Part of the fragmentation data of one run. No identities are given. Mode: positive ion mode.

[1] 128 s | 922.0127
244.1157;0.02
249.1208;0.01
269.1215;0.01
286.1357;0.01
303.0995;0.02
402.2981;0.02
468.2877;0.01
469.2206;0.01
528.2504;0.01
602.2678;0.01
622.0260;0.02
639.2170;0.01
642.6987;0.01
677.9965;0.02
784.1645;0.01
789.9775;0.04
922.0188;1.00

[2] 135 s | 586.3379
129.1027;0.15
130.0876;0.10
141.1015;0.08
147.1130;0.16
157.0956;0.12
169.0986;0.10
185.0914;0.13
185.1643;0.99
186.1673;0.12
201.1242;0.13
213.1591;1.00
214.1626;0.12
216.0997;0.07
246.1780;0.09
256.1318;0.07
284.1271;0.09
300.1938;0.21
436.7475;0.32
437.2430;0.13
461.2716;0.13
480.2601;0.16
586.3361;0.18

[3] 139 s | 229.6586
112.0875;0.09
114.0590;0.04
115.0826;0.07
115.1158;0.04
127.0927;0.08
129.1010;0.12
138.0460;0.10
138.0667;0.13
155.0829;0.15
158.0617;0.05
172.1110;0.04
180.0770;0.10
183.1521;0.07
185.1013;0.08
197.0618;0.05
197.1037;1.00
198.0911;0.08
199.1066;0.04
201.1082;0.05
214.1290;0.20
215.1373;0.12
216.1401;0.05

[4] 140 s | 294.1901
100.0722;0.19
102.0542;0.35
110.0733;0.22
120.0824;0.46
129.1021;0.40
130.0867;0.64
136.0788;0.25
146.0981;0.17
147.1141;0.75
159.0838;0.23
166.0846;0.27
170.1143;0.13
185.1668;0.14
192.1024;0.21
197.1285;0.35
201.1252;0.25
203.1190;0.19
215.1386;1.00
216.1390;0.16
243.1092;0.14
243.1384;0.41
246.1802;0.27

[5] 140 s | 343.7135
110.0713;0.31
129.1018;0.30
147.1135;0.14
158.0917;0.20
166.0626;0.35
175.1197;0.59
183.1147;0.33
185.0977;0.24
185.1623;0.42
186.1236;0.25
187.1073;0.99
199.1073;0.25
201.1218;1.00
209.1006;0.19
215.1054;0.17
220.1014;0.21
221.1148;0.15
223.1495;0.16
229.1238;0.51
237.1317;0.44
240.1296;0.24
251.1444;0.24

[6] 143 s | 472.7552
129.1017;0.96
141.1016;0.62
155.1145;0.27
157.1014;0.20
169.0942;0.36
173.1296;1.00
187.1059;0.25
201.1245;0.90
216.0974;0.27
226.1197;0.34
229.1214;0.30
229.1547;0.54
244.1290;0.90
283.1410;0.19
284.1239;0.83
315.1670;0.28
344.1506;0.26
372.6971;0.64
412.2108;0.27
416.2080;0.40
461.2721;0.27
470.2948;0.53

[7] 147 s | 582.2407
102.0586;0.19
120.0784;0.26
129.1020;0.12
140.0739;0.14
141.0651;0.18
159.0766;1.00
166.0871;0.48
175.0862;0.11
185.0901;0.27
187.0710;0.92
188.0756;0.13
203.1051;0.23
213.0874;0.28
231.0969;0.26
249.1146;0.18
267.1339;0.39
288.1226;0.12
316.1122;0.35
318.1507;0.13
360.1585;0.14
417.1575;0.13
516.2582;0.22

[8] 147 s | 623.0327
287.9494;0.05
289.9446;0.07
291.9409;0.06
329.9581;0.05
331.9519;0.12
333.9489;0.05
351.9579;0.08
353.9576;0.06
373.9616;0.05
393.9697;0.23
413.9776;0.13
415.9714;0.16
455.9904;0.19
457.9821;0.08
475.9933;0.22
477.9875;0.45
478.9944;0.07
540.0049;1.00
541.0092;0.12
558.0164;0.33
559.0164;0.04
623.0333;0.93

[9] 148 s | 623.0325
269.9414;0.04
289.9437;0.05
291.9379;0.04
329.9611;0.05
331.9545;0.10
351.9597;0.08
353.9563;0.05
373.9643;0.05
393.9727;0.21
395.9651;0.04
413.9776;0.14
415.9753;0.14
455.9859;0.15
457.9764;0.04
475.9954;0.21
477.9877;0.36
478.9889;0.06
540.0062;1.00
541.0092;0.14
558.0179;0.33
559.0217;0.04
623.0317;0.89

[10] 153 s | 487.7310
110.0720;0.42
129.1042;0.29
132.1022;0.34
143.1185;0.26
159.0800;0.46
171.1119;0.43
187.0702;0.43
197.1271;0.61
201.1225;0.14
203.1374;0.26
215.1358;0.25
229.1198;0.16
243.1339;0.81
244.1359;0.15
245.1842;0.68
258.1073;0.33
267.1086;0.13
286.1381;1.00
287.1362;0.19
303.1463;0.23
340.1547;0.14
357.1783;0.13

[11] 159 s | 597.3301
110.0715;0.12
129.1029;0.23
166.0617;0.38
209.1398;0.22
220.1082;0.26
223.1535;0.06
227.1034;0.09
237.1346;1.00
238.1365;0.15
240.1341;0.11
251.1500;0.13
334.1390;0.08
350.2180;0.35
351.2179;0.08
352.1997;0.06
356.1459;0.12
388.2513;0.08
451.2659;0.19
484.2373;0.14
547.7960;0.08
555.2789;0.07
597.3300;0.21

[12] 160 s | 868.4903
204.0987;0.14
228.1351;0.17
240.1367;0.19
299.1723;0.14
311.1747;0.14
321.1888;0.11
327.2000;0.10
339.2019;0.27
410.2437;0.20
431.2190;0.18
438.2697;0.20
467.2618;0.11
481.3152;0.15
509.3077;0.25
566.3287;0.18
567.3375;0.09
637.4012;0.15
665.3998;0.33
666.4022;0.13
736.4349;0.13
851.4633;0.12
868.4918;1.00

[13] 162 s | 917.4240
148.0601;0.20
214.1194;0.75
215.1055;0.28
245.0780;0.61
262.1021;0.34
313.1862;0.33
329.1408;0.19
344.1443;0.76
345.1551;0.18
361.1721;0.22
428.2134;0.50
443.2164;0.25
458.1732;0.36
529.2688;0.29
540.2285;0.29
557.2553;1.00
558.2640;0.36
611.2877;0.19
656.3276;0.43
657.3262;0.20
713.3475;0.18
917.4276;0.82

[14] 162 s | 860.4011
185.0926;0.05
187.0711;0.04
213.0871;0.20
284.1240;0.16
286.1358;0.06
300.1165;0.04
328.1516;0.03
329.1089;0.04
355.1616;0.05
371.1557;0.05
373.1721;0.03
383.1904;0.06
401.2018;1.00
402.2057;0.19
424.1839;0.03
442.1926;0.08
460.2046;0.05
488.2336;0.17
489.2373;0.03
725.3162;0.03
743.3234;0.06
860.4021;0.15

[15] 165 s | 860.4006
185.0913;0.04
213.0880;0.21
284.1242;0.18
286.1385;0.06
300.1169;0.05
304.1507;0.04
329.1086;0.05
371.1568;0.06
373.1689;0.04
383.1898;0.06
401.2015;1.00
402.2031;0.19
442.1914;0.10
458.1880;0.03
460.2046;0.06
488.2333;0.16
489.2339;0.04
539.2430;0.04
575.2646;0.04
725.3167;0.04
743.3212;0.08
860.4001;0.17

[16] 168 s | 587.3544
110.0706;0.06
129.1027;0.39
130.0870;0.06
147.1149;0.06
169.1340;0.16
187.1029;0.05
197.1290;0.24
201.1223;0.05
211.1079;0.09
215.1384;0.05
226.1548;1.00
227.1584;0.11
260.1972;0.12
263.1387;0.78
264.1420;0.12
307.2103;0.05
325.2229;0.29
326.2283;0.07
391.2336;0.14
488.2861;0.09
585.3373;0.06
587.3519;0.18

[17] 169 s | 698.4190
129.1027;0.04
185.0906;0.03
211.1466;0.03
215.1382;0.20
216.1429;0.03
229.1557;0.03
253.1660;0.27
254.1635;0.06
270.1901;0.07
316.1284;0.04
330.1634;0.04
334.1371;0.12
335.1354;0.03
354.1758;0.06
371.2015;0.07
412.3010;0.12
467.2473;0.05
484.2852;0.88
485.2904;0.21
486.2885;0.06
599.3494;0.06
698.4199;1.00

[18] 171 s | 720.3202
166.0854;0.11
199.1088;0.48
200.1097;0.12
213.0878;0.12
215.1031;0.12
227.1023;0.99
228.1069;0.16
244.0929;0.12
246.0750;0.10
263.1068;0.20
280.1290;0.43
341.1440;0.53
342.1291;0.67
343.1313;0.10
359.1553;0.12
441.2024;0.09
461.1960;0.12
488.2083;0.10
489.1952;0.17
506.2253;1.00
507.2184;0.27
703.2989;0.09

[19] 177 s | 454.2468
120.0801;0.40
129.1023;0.82
130.1067;0.11
166.0854;0.34
183.1113;0.28
185.0563;0.13
186.1227;0.11
200.1391;0.24
201.1234;0.43
202.0814;0.14
213.0531;0.15
215.1382;0.10
228.1338;0.12
229.1192;0.41
230.0775;1.00
231.0798;0.10
242.1861;0.20
267.1313;0.10
298.1318;0.10
315.1658;0.10
343.1603;0.28
452.2468;0.42

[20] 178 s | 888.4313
187.1094;0.15
203.1363;0.20
215.1003;0.38
229.1192;0.16
244.0900;0.41
245.0788;0.19
315.1334;0.46
316.1411;0.15
343.1652;0.19
344.1460;1.00
345.1434;0.16
401.1712;0.21
414.1903;0.16
415.2151;0.16
443.2153;0.19
446.2234;0.23
545.2918;0.16
587.2351;0.16
658.2650;0.18
686.3008;0.36
757.3276;0.24
888.4326;0.48

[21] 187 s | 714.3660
101.0710;0.07
110.0712;0.15
209.0921;0.09
217.0818;0.29
223.1546;0.05
227.1129;0.15
229.1540;0.68
230.1583;0.08
242.1505;0.26
243.1517;0.05
245.0768;1.00
246.0780;0.08
280.1399;0.40
281.1421;0.05
339.2001;0.12
340.1850;0.05
358.1593;0.33
359.1616;0.05
375.1838;0.08
393.2227;0.07
486.2167;0.11
494.2744;0.05

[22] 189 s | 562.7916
110.0714;0.14
120.0823;0.12
129.1030;0.04
169.0960;0.04
187.1075;1.00
188.1109;0.08
215.1405;0.04
217.0799;0.03
217.1184;0.05
223.1572;0.05
231.1142;0.03
251.1481;0.05
262.1313;0.06
280.1386;0.52
281.1415;0.10
288.1544;0.06
298.1387;0.08
365.2288;0.10
393.2223;0.24
394.2287;0.05
445.2052;0.03
528.2422;0.03

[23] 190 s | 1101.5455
214.1213;0.22
344.1471;0.20
428.2128;0.14
443.2155;0.10
458.1885;0.20
529.2632;0.12
540.2360;0.14
545.2956;0.31
546.3011;0.14
557.2542;0.66
558.2557;0.17
628.3303;0.11
639.2993;0.15
656.3276;0.65
657.3275;0.20
713.3466;0.17
770.3653;0.15
899.4091;0.49
900.4078;0.19
970.4531;0.36
971.4505;0.16
1101.5479;1.00

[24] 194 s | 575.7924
110.0712;0.22
120.0801;0.60
129.1019;0.34
166.0870;1.00
187.0760;0.17
187.1067;0.41
197.1293;0.20
201.0881;0.16
203.1074;0.16
215.1389;0.20
217.1300;0.22
226.1540;0.47
231.0994;0.15
244.1249;0.15
249.1209;0.17
267.1335;0.60
306.1559;0.24
325.2152;0.17
328.1522;0.22
360.1545;0.15
419.2384;0.23
574.2697;0.14

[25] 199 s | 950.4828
185.1641;0.17
213.1601;0.22
231.0980;0.16
244.0933;0.60
327.2013;0.31
343.1590;0.58
344.1521;0.14
396.1743;0.11
426.1976;0.11
428.2465;0.15
442.2301;0.13
444.2057;0.14
456.2427;1.00
457.2408;0.24
527.3183;0.19
555.3135;0.51
556.3024;0.16
656.3618;0.19
767.3983;0.15
785.4077;0.17
786.3995;0.11
950.4850;0.31

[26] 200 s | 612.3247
110.0704;0.13
120.0812;0.12
129.1027;0.07
141.1023;0.25
169.0976;0.45
189.1222;0.10
199.1087;0.05
226.1561;0.09
251.1540;0.05
262.1307;0.06
263.1368;0.08
280.1395;0.69
281.1408;0.09
286.1740;1.00
287.1780;0.20
298.1400;0.06
365.2260;0.12
387.2228;0.07
393.2246;0.44
394.2265;0.09
546.2573;0.05
561.3080;0.06

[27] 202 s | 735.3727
110.0718;0.16
129.1022;0.45
159.0779;0.07
166.0876;0.16
242.0737;0.06
263.1396;0.06
267.1335;0.09
327.1612;0.07
355.1618;0.18
426.1998;0.08
452.2500;0.17
453.2462;0.07
454.2003;0.06
535.2633;0.07
563.2609;0.29
564.2569;0.10
602.3115;0.09
652.8418;0.09
676.3398;0.20
726.3715;0.07
726.8688;0.09
735.3766;1.00

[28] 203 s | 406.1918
110.0721;0.50
120.0804;0.22
136.0753;0.61
156.0778;0.15
166.0605;0.25
174.0920;0.11
192.1017;0.27
193.0969;0.15
207.1243;0.25
213.1234;0.13
213.1574;0.14
217.1372;0.09
235.1176;0.53
236.1167;0.09
237.1232;1.00
238.1262;0.13
272.1417;0.09
283.1429;0.12
285.1365;0.13
303.1453;0.73
304.1443;0.09
400.2008;0.23

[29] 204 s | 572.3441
110.0734;0.10
118.0877;0.08
120.0821;0.15
129.1019;0.09
185.1028;0.13
185.1654;1.00
186.1694;0.11
197.1282;0.20
201.1229;0.12
213.1598;0.66
214.1621;0.13
215.1389;0.61
225.1274;0.12
229.1172;0.21
231.1685;0.15
235.1092;0.09
243.1341;0.20
263.1077;0.07
342.1998;0.49
343.2065;0.08
429.2831;0.08
528.3431;0.15

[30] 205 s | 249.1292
120.0831;0.01
129.1029;0.18
130.1041;0.02
140.0511;0.03
141.1022;0.01
167.0605;0.09
168.0642;0.01
169.0978;0.02
185.0714;1.00
186.0740;0.11
186.1230;0.03
187.0773;0.01
195.0556;0.05
204.1365;0.01
213.0660;0.34
214.0696;0.04
224.0821;0.26
225.0829;0.03
240.1671;0.01
246.1808;0.01

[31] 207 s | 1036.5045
110.0703;0.30
187.1091;0.10
229.1218;0.09
229.1511;0.15
230.1251;0.09
284.1230;0.14
346.1371;0.09
355.1577;0.10
401.2024;0.34
488.2391;0.12
528.2463;0.12
535.2753;0.09
563.2537;0.48
564.2503;0.17
594.2808;0.14
611.2586;0.11
611.3228;0.25
676.3347;0.26
677.3279;0.09
791.3733;0.17
1033.4755;0.10
1036.5028;1.00

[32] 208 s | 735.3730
110.0719;0.21
120.0800;0.13
129.1017;0.58
141.1026;0.13
159.0770;0.16
166.0883;0.26
215.1409;0.09
229.1549;0.11
267.1316;0.14
324.1561;0.11
327.1682;0.10
355.1565;0.23
452.2513;0.23
522.7753;0.11
523.2700;0.09
535.2510;0.10
563.2548;0.33
565.3293;0.08
602.3120;0.09
676.3328;0.09
726.3688;0.11
735.3738;1.00

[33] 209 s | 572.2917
110.0710;0.33
120.0827;0.32
129.1026;0.28
156.0735;0.22
181.1348;0.23
183.1131;0.46
189.0876;0.43
197.1291;1.00
199.0707;0.37
201.1228;0.27
211.1105;0.44
215.1378;0.36
217.0831;0.66
225.1240;0.35
227.1428;0.42
229.1240;0.25
229.1467;0.29
243.1320;0.51
269.1612;0.24
312.1562;0.37
339.1670;0.54
340.1634;0.22

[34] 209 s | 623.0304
120.0831;0.07
156.0760;0.05
269.9377;0.05
287.9410;0.04
289.9434;0.06
290.9242;0.04
311.9501;0.04
331.9527;0.13
351.9611;0.08
353.9557;0.04
393.9670;0.22
413.9757;0.17
415.9709;0.16
455.9869;0.21
457.9861;0.09
475.9918;0.22
477.9887;0.39
478.9860;0.05
540.0042;1.00
541.0051;0.10
558.0161;0.35
623.0303;0.92

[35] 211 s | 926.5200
185.1655;0.17
213.1607;0.20
229.1551;0.53
242.1483;0.17
245.0764;0.32
328.1856;0.31
339.2027;0.30
340.1873;0.20
357.2126;0.27
358.1608;0.64
457.2299;0.83
471.2455;0.31
486.2173;0.25
542.3183;0.26
570.3116;0.55
571.3166;0.20
585.2856;0.25
587.3428;0.20
599.3036;0.20
698.3728;1.00
699.3732;0.32
926.5280;0.27

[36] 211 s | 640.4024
169.1339;0.08
185.1642;0.02
186.1257;0.06
197.1286;0.42
198.0865;0.08
198.1300;0.05
214.1199;0.02
231.1711;0.03
252.1322;0.03
283.1779;0.05
297.1541;0.03
311.1703;1.00
312.1732;0.18
313.1722;0.03
365.2165;0.12
366.2178;0.02
382.2439;0.33
383.2441;0.08
410.2390;0.30
411.2381;0.08
478.2990;0.03
523.3232;0.04

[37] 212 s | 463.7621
120.0820;0.16
129.1030;0.13
156.0789;0.07
166.0853;0.10
181.0932;0.08
185.1658;0.20
197.1266;0.10
201.1214;0.16
213.1603;0.22
215.1388;0.11
217.0849;0.17
229.1203;0.32
229.1551;1.00
230.1403;0.11
242.1515;0.08
243.1315;0.07
245.0794;0.47
328.1833;0.27
340.1459;0.09
358.1596;0.29
429.2375;0.07
457.2202;0.14

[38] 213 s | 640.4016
110.0706;0.04
157.1327;0.06
169.1328;0.08
185.1288;0.16
186.1256;0.06
197.1286;0.48
198.0869;0.13
198.1306;0.07
215.1387;0.06
229.1195;0.09
231.1692;0.06
252.1342;0.06
283.1738;0.05
284.1935;0.09
311.1709;1.00
312.1705;0.17
365.2162;0.13
382.2438;0.28
383.2450;0.07
410.2379;0.25
411.2361;0.09
413.2405;0.08

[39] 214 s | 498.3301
110.0704;0.29
120.0804;0.63
129.1038;0.43
156.0762;0.19
164.1086;0.27
171.1139;0.19
181.1369;0.25
193.0983;0.23
203.1200;0.26
205.0636;0.18
209.0973;0.20
215.1381;1.00
223.1471;0.28
241.1557;0.19
251.1491;0.20
253.1335;0.17
261.1254;0.27
269.1528;0.21
279.1280;0.44
396.1450;0.43
397.1563;0.19
495.2185;0.32

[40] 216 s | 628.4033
110.0691;0.19
120.0794;0.34
156.0784;0.28
159.1086;0.16
169.0963;0.17
173.1279;0.50
184.0747;0.20
187.1105;0.28
201.1253;0.53
215.1412;0.39
222.1237;0.21
225.1236;0.17
229.1542;0.77
250.1178;0.18
300.1916;0.46
335.2047;0.26
556.3436;0.38
582.3932;0.37
583.3934;0.19
610.3823;0.60
625.3362;0.23
628.3960;1.00

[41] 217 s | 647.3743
110.0693;0.09
120.0830;0.13
129.1006;0.12
141.1021;0.24
166.0857;0.08
169.0983;1.00
170.1029;0.09
171.1129;0.15
187.1100;0.08
221.1295;0.25
229.1537;0.10
231.1707;0.24
240.1696;0.15
249.1246;0.16
268.1643;0.55
269.1684;0.14
283.1263;0.11
346.1876;0.11
399.2600;0.44
400.2277;0.08
400.2641;0.14
417.2000;0.08

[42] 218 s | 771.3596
110.0743;0.09
120.0806;0.32
156.0776;0.09
207.1132;1.00
208.1185;0.11
215.1390;0.09
229.1498;0.12
231.1055;0.12
235.1079;0.77
236.1098;0.13
241.0840;0.13
249.1271;0.17
259.0948;0.48
277.1187;0.18
279.1693;0.31
346.1367;0.09
364.1486;0.50
406.1621;0.17
465.1970;0.12
475.1735;0.10
493.1891;0.32
640.2594;0.11

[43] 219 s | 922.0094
120.0786;0.04
129.1032;0.03
166.0963;0.04
173.0921;0.03
185.0882;0.04
187.0987;0.03
201.1257;0.06
203.1047;0.03
203.1325;0.04
213.0903;0.03
213.1684;0.03
215.1413;0.05
217.1256;0.03
226.1169;0.04
229.1223;0.05
229.1524;0.12
235.1259;0.04
244.1320;0.09
334.1385;0.12
346.1384;0.04
919.4619;0.05
922.0168;1.00

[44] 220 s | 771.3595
110.0741;0.20
120.0823;0.63
129.1043;0.17
166.0548;0.17
166.0867;0.20
201.1258;0.19
207.1138;1.00
208.1145;0.28
217.0836;0.15
227.1059;0.20
229.1210;0.22
229.1532;0.47
231.1012;0.18
235.1078;0.92
245.1195;0.20
251.1478;0.15
259.0938;0.54
279.1664;0.34
364.1446;0.68
365.1604;0.22
406.1546;0.22
493.1975;0.48

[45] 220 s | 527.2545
110.0723;0.34
120.0835;0.80
129.1039;0.31
136.0739;0.33
156.0726;0.33
157.1344;0.30
166.0904;0.21
185.1312;0.34
185.1652;0.20
187.1094;0.32
197.1291;0.21
213.0711;0.39
213.1621;0.23
215.1447;0.28
220.1635;0.60
224.0816;0.42
227.0998;0.22
229.1578;0.95
231.1192;0.21
235.1116;0.22
252.0780;1.00
490.2625;0.25

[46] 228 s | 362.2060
112.0834;0.41
118.0863;0.49
120.0848;0.66
163.0752;0.29
166.1223;0.26
168.1076;0.45
184.0657;0.31
206.1253;0.49
211.1278;0.30
222.0826;0.29
226.1272;0.30
227.1429;0.29
231.1699;0.24
234.1300;0.31
247.1107;0.26
292.1311;0.25
298.1698;0.28
320.0996;0.49
320.1254;1.00
338.1400;0.52
344.9627;0.35
352.1650;0.60

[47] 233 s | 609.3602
104.1101;0.06
110.0715;0.06
120.0806;0.08
129.1015;0.03
136.0792;0.03
156.0799;0.05
159.0919;0.03
167.0916;0.02
184.0740;0.13
185.0733;0.04
201.1254;0.03
213.1579;0.03
215.0814;0.02
215.1384;1.00
216.1433;0.14
225.0755;0.02
229.1209;0.03
240.1372;0.02
255.1404;0.02
282.1265;0.03
328.2193;0.03
367.2310;0.04

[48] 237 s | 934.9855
156.0761;0.10
215.1396;0.12
229.1554;1.00
230.1585;0.19
231.1754;0.10
244.1253;0.11
383.1991;0.08
401.1880;0.09
421.2573;0.22
462.2653;0.27
463.2674;0.19
480.2586;0.14
516.3002;0.17
520.2636;0.10
538.2625;0.09
560.2607;0.11
603.2012;0.08
716.2816;0.14
829.3764;0.11
850.5612;0.09
933.4526;0.09
934.9867;0.10

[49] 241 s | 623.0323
269.9386;0.05
289.9445;0.08
291.9396;0.05
331.9528;0.13
333.9497;0.06
351.9615;0.09
352.9473;0.05
353.9563;0.08
393.9708;0.25
395.9682;0.05
413.9771;0.15
415.9692;0.16
455.9843;0.24
457.9793;0.06
475.9926;0.26
477.9885;0.43
478.9885;0.06
540.0043;1.00
541.0078;0.13
558.0195;0.36
559.0167;0.05
623.0334;0.92

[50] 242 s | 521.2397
120.0806;0.20
121.0834;0.01
166.0861;0.04
186.0880;0.04
217.1323;0.05
231.1126;0.21
232.1161;0.03
263.1384;1.00
264.1415;0.14
356.1629;0.01
503.4138;0.01

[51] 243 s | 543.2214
110.0684;0.11
120.0797;0.12
138.0570;0.11
150.0941;0.06
156.0751;0.14
184.0790;0.10
185.1292;0.06
186.0982;0.07
199.1478;0.06
209.1344;0.08
211.1411;0.09
227.1487;0.06
229.1546;0.11
234.1818;0.06
299.0979;0.21
337.2496;0.08
396.1536;1.00
397.1524;0.17
412.2807;0.11
504.2611;0.06
510.3322;0.08
543.2228;0.60

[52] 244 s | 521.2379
120.0825;0.32
141.0980;0.08
184.0675;0.11
186.0878;0.10
187.1024;0.07
201.1205;0.15
202.0757;0.07
209.0994;0.10
211.1467;0.13
229.1497;0.07
231.1128;0.35
232.1138;0.13
238.0886;0.07
263.1384;1.00
264.1455;0.15
342.1591;0.08
353.2528;0.07
396.3263;0.07
414.3354;0.13
422.1343;0.07
431.3718;0.07
503.4185;0.16

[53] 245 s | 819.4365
104.1069;0.11
110.0724;0.09
129.1035;0.09
166.0873;0.11
187.1171;0.09
201.1220;0.09
207.1118;0.25
215.1430;0.18
235.1094;0.17
330.1592;0.10
337.2609;0.09
374.1816;0.14
391.2079;0.13
412.2871;0.12
421.2204;0.10
430.2972;0.12
488.3036;0.08
504.2743;0.08
533.3214;0.14
605.3032;0.79
606.2952;0.19
819.4323;1.00

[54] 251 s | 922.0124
120.0868;0.03
132.0975;0.03
187.1036;0.04
212.1439;0.02
213.0897;0.03
261.1658;0.06
302.1473;0.13
303.1475;0.03
344.1778;0.02
360.2202;0.07
412.2830;0.03
430.2863;0.03
431.2836;0.03
454.2576;0.03
459.2980;0.04
510.2740;0.02
622.3423;0.03
623.3707;0.03
919.4896;0.06
919.5364;0.07
920.4781;0.05
922.0137;1.00

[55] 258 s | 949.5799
335.2360;0.12
337.2525;0.13
412.2776;0.14
413.2728;0.10
428.2783;0.13
436.1997;0.09
436.2477;0.09
446.2727;0.22
462.2676;0.33
463.2674;0.15
464.3070;0.18
480.2745;0.16
486.2375;0.28
486.2828;1.00
487.2861;0.32
488.3038;0.17
498.2769;0.11
538.2460;0.17
538.2838;0.09
554.2333;0.11
555.2515;0.09
560.2750;0.10

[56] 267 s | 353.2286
95.0895;0.04
105.0707;0.11
109.1033;0.06
120.0820;0.05
145.1006;0.04
159.0881;0.04
159.1168;0.08
170.1019;0.04
171.1119;0.07
173.1285;0.05
184.0802;0.04
213.1622;0.10
231.0829;0.04
231.1458;0.04
235.0797;0.04
247.0873;0.05
260.1248;0.04
286.0146;0.04
289.2094;0.04
335.2200;0.05
351.1959;0.05
353.2267;1.00

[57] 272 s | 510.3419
104.1083;0.15
120.0618;0.37
147.1126;0.12
161.1355;0.11
184.0732;1.00
199.1433;0.12
202.1123;0.15
209.1326;0.23
211.1505;0.13
225.1592;0.16
227.1460;0.28
227.1803;0.12
229.1615;0.12
241.1905;0.13
319.2439;0.17
320.2423;0.11
337.2534;0.59
338.2512;0.21
412.2883;0.18
456.2971;0.21
474.2618;0.22
475.2592;0.13

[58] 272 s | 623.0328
184.0751;0.08
287.9497;0.05
289.9410;0.08
290.9268;0.06
309.9478;0.05
329.9571;0.05
331.9522;0.15
351.9619;0.09
352.9482;0.05
353.9542;0.05
373.9602;0.05
393.9695;0.25
413.9779;0.15
415.9695;0.14
455.9877;0.25
457.9826;0.07
475.9941;0.25
477.9908;0.34
540.0057;1.00
541.0103;0.12
558.0164;0.39
623.0318;0.91

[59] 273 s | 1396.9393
337.2520;0.01
412.2836;0.13
413.2864;0.04
430.2941;0.28
431.2971;0.07
432.2998;0.01
448.3039;0.29
449.3079;0.08
450.3102;0.01
466.3149;1.00
467.3184;0.28
468.3221;0.04
931.6267;0.53
932.6295;0.31
933.6334;0.10
934.6367;0.02

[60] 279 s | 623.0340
184.0725;0.11
247.9338;0.04
289.9427;0.08
329.9585;0.06
331.9540;0.12
351.9598;0.08
353.9550;0.05
373.9581;0.04
393.9688;0.21
413.9779;0.18
415.9751;0.15
416.9569;0.04
455.9855;0.18
457.9832;0.07
475.9933;0.19
477.9876;0.39
478.9883;0.06
540.0067;1.00
541.0109;0.11
558.0184;0.30
559.0255;0.05
623.0355;0.87

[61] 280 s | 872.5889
158.0791;0.02
209.1343;0.01
213.1641;0.02
227.1445;0.02
319.2404;0.05
337.2523;0.23
338.2557;0.06
353.2455;0.02
395.2926;0.02
412.1389;0.01
412.2835;1.00
413.2883;0.29
414.2871;0.05
430.2953;0.51
431.2987;0.13
432.3018;0.02
448.3053;0.16
449.3108;0.04
466.3151;0.12
467.1770;0.01
467.3182;0.04
468.3278;0.01

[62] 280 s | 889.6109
319.2386;0.05
337.2512;0.20
353.2474;0.07
395.2961;0.10
411.2844;0.05
412.2839;1.00
413.2379;0.07
413.2880;0.35
414.2961;0.07
426.2962;0.06
429.2969;0.34
430.2953;0.99
431.2994;0.32
432.3006;0.05
447.3119;0.24
448.3076;0.48
449.3104;0.16
466.3141;0.89
467.3195;0.25
468.3206;0.05
488.2977;0.39
504.2695;0.06

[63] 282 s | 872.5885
120.0812;0.03
319.2414;0.10
337.2520;0.28
338.2318;0.03
338.2587;0.06
399.3304;0.03
412.2831;1.00
413.2215;0.05
413.2873;0.30
414.2630;0.03
414.2962;0.04
430.2296;0.06
430.2930;0.57
431.2918;0.20
448.3034;0.14
449.3108;0.05
464.2816;0.05
466.3122;0.09
467.3158;0.03
486.2711;0.03
522.2941;0.03
538.2437;0.04

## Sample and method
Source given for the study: animalia
Acquired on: maXis
Preparation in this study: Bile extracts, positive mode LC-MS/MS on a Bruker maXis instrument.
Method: positive mode LC-MS/MS, maXis
Material: bile
Study: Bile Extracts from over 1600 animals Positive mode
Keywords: Bile Acids, Animals, Bile Salts
Repository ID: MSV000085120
